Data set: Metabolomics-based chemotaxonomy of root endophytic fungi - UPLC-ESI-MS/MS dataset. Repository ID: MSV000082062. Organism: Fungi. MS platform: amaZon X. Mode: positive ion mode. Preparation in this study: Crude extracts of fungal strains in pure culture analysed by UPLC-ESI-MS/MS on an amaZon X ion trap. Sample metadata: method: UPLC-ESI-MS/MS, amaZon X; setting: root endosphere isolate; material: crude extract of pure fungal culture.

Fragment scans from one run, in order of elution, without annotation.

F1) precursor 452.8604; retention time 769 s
184.2294; 8.8
212.2047; 2.1
225.0270; 2.2
238.0665; 5.2
244.2034; 2.1
295.1983; 3.9
309.1664; 16.7
310.3401; 11.3
311.1145; 4.2
312.3472; 100.0
313.3242; 23.3
325.1744; 11.2
337.1000; 2.6
339.1313; 2.4
410.2848; 6.6
411.1715; 26.1
412.1426; 2.4
413.1740; 37.2
431.0781; 4.7
431.4832; 6.5
432.0625; 11.0
432.2748; 3.7
432.5112; 10.8
432.9124; 9.8
433.2596; 5.5
433.7553; 4.5
434.2011; 5.2
434.7836; 5.9
435.0942; 3.9
435.2179; 2.2
435.4509; 2.3
435.9726; 2.5
436.3653; 4.6
436.8117; 3.6
450.1840; 3.9
450.8839; 2.9

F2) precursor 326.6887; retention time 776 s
186.2176; 100.0
187.1812; 14.3
201.1460; 2.2
212.9955; 4.7
243.1779; 2.1
253.0223; 2.0
265.2404; 2.6
313.0305; 3.2

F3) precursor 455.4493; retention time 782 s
200.1990; 24.7
213.1418; 15.1
228.1496; 14.1
231.0652; 22.2
238.1107; 13.5
245.1859; 22.9
256.9907; 13.3
312.2838; 25.0
313.3394; 16.8
329.1480; 18.7
337.0587; 16.5
375.4591; 16.4
376.9334; 14.4
378.9763; 38.3
394.8989; 13.8
396.9740; 15.7
398.1883; 22.0
409.2477; 15.1
413.1599; 100.0
414.1889; 34.2
415.0357; 55.2
419.1802; 15.3
431.1976; 21.0
432.4258; 53.6
433.8752; 42.6
434.5099; 28.8
434.7556; 22.9
435.6821; 13.9
437.2042; 42.5
438.2108; 34.0
439.2961; 26.8
451.0414; 13.6
451.9969; 13.8
452.7894; 19.0
453.2639; 30.8
453.5139; 76.5

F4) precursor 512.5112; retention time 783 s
228.2716; 14.6
229.2381; 2.4
230.2405; 4.6
255.2947; 2.0
256.2548; 100.0
257.2418; 17.2
258.3157; 3.8
270.2285; 2.4
274.2513; 2.0
283.2379; 87.2
284.2357; 19.4
285.2352; 2.4
311.3015; 17.3
312.2860; 3.9
467.2798; 3.0
493.2058; 3.7
494.3799; 4.9
495.3344; 3.6

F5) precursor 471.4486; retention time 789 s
142.9259; 69.5
188.1089; 20.9
206.1145; 5.6
227.2723; 3.9
303.1663; 3.0
304.1307; 3.4
306.0847; 3.5
328.2409; 3.3
340.2662; 3.8
347.2677; 6.9
351.2592; 58.7
352.2784; 7.6
360.1617; 4.1
361.2449; 9.5
375.3361; 3.7
382.2570; 4.3
383.1568; 9.3
391.2463; 100.0
392.3182; 28.0
401.2195; 4.9
403.2718; 3.3
407.2162; 3.7
408.1714; 6.6
411.2405; 4.3
424.2973; 2.9
425.1900; 3.0
426.2358; 5.6
434.1472; 3.4
435.0895; 2.9
443.3088; 3.8
451.8344; 6.8
452.3075; 12.5
453.2046; 7.7
454.2958; 11.0
455.2420; 7.6
469.5699; 3.2

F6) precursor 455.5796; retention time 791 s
137.0958; 8.8
151.1048; 16.8
189.9997; 9.0
199.1437; 10.5
200.2308; 13.3
226.1267; 16.0
244.2024; 28.1
283.1668; 15.6
306.2784; 100.0
307.1821; 11.7
312.3281; 15.7
315.1700; 19.9
316.1299; 9.2
317.1354; 8.8
339.2344; 7.9
343.2548; 7.6
371.2108; 9.3
379.3578; 12.3
393.0419; 8.3
401.1660; 10.4
409.1673; 16.1
410.3835; 7.8
411.1149; 7.8
412.2194; 8.9
413.1321; 22.0
414.2327; 9.5
423.2971; 33.4
428.2850; 14.9
433.8835; 11.7
436.2066; 22.3
437.2571; 26.4
437.8217; 7.7
438.3476; 9.3
439.1641; 14.9
439.4227; 15.0
453.5454; 60.9

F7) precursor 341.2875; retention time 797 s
110.1469; 40.7
111.1398; 51.8
117.0753; 29.6
123.1400; 59.3
135.1389; 16.8
137.1201; 32.2
144.8969; 10.2
149.1131; 12.3
151.1817; 49.6
152.1154; 19.8
157.1772; 14.0
159.1479; 25.7
169.0531; 12.7
186.1897; 21.2
191.2013; 28.5
201.1025; 15.8
202.1842; 14.9
214.8673; 9.9
220.9281; 19.4
243.1191; 21.1
249.0533; 18.1
249.2944; 15.8
250.1457; 23.2
263.3030; 9.8
265.2619; 34.6
267.0109; 37.9
267.2884; 29.7
267.9647; 8.9
268.3058; 10.8
284.8235; 9.2
285.2683; 100.0
286.2271; 27.7
298.1781; 10.1
319.8032; 11.0
323.2694; 18.1
339.2718; 10.0

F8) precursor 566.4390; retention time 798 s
254.1326; 4.2
255.0759; 3.5
316.3769; 2.1
385.7558; 2.1
386.2558; 6.6
386.8587; 3.3
387.2491; 100.0
387.7317; 33.8
388.2061; 43.7
388.7117; 14.4
389.2250; 3.2
533.2573; 3.1

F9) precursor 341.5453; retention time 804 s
103.1102; 5.2
107.1139; 3.7
109.1364; 54.1
112.0568; 2.7
123.1367; 58.4
131.1072; 4.3
135.1205; 6.1
137.1411; 23.3
139.1688; 5.7
149.1790; 2.8
152.1629; 2.5
153.1794; 6.5
155.1758; 10.6
163.1227; 3.0
165.1758; 5.7
167.1190; 4.4
173.1894; 6.1
179.1757; 5.9
184.1836; 3.3
185.1470; 4.9
186.2254; 14.6
191.1925; 4.0
193.1906; 3.5
215.1531; 6.3
216.8656; 2.8
229.2063; 5.5
249.1604; 9.3
265.1313; 3.8
266.9703; 2.5
267.2200; 9.4
273.0533; 2.6
284.9261; 2.9
285.2503; 100.0
286.2775; 9.5
304.8357; 3.4
323.3190; 5.0

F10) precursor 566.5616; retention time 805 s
254.1021; 3.3
341.3251; 67.3
342.3058; 17.7
343.2806; 2.6
359.2565; 7.6
385.7893; 6.4
386.2795; 4.3
386.8034; 4.1
387.2591; 100.0
387.7352; 42.7
388.2220; 50.8
388.7328; 17.4
389.2381; 9.4
415.1948; 6.8
417.1600; 2.5
433.2518; 2.2
489.2094; 2.1
507.2212; 10.8
509.2059; 3.3

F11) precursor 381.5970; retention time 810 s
226.1781; 39.4
340.9887; 4.7
347.2405; 34.8
362.3018; 48.5
363.1783; 100.0

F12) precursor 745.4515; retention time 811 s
341.2839; 4.1
387.2570; 8.0
387.7555; 4.5
388.2556; 5.0
564.9006; 2.3
565.4543; 3.5
565.8976; 6.0
566.3135; 100.0
566.7909; 50.0
567.2323; 20.6
605.5159; 6.1
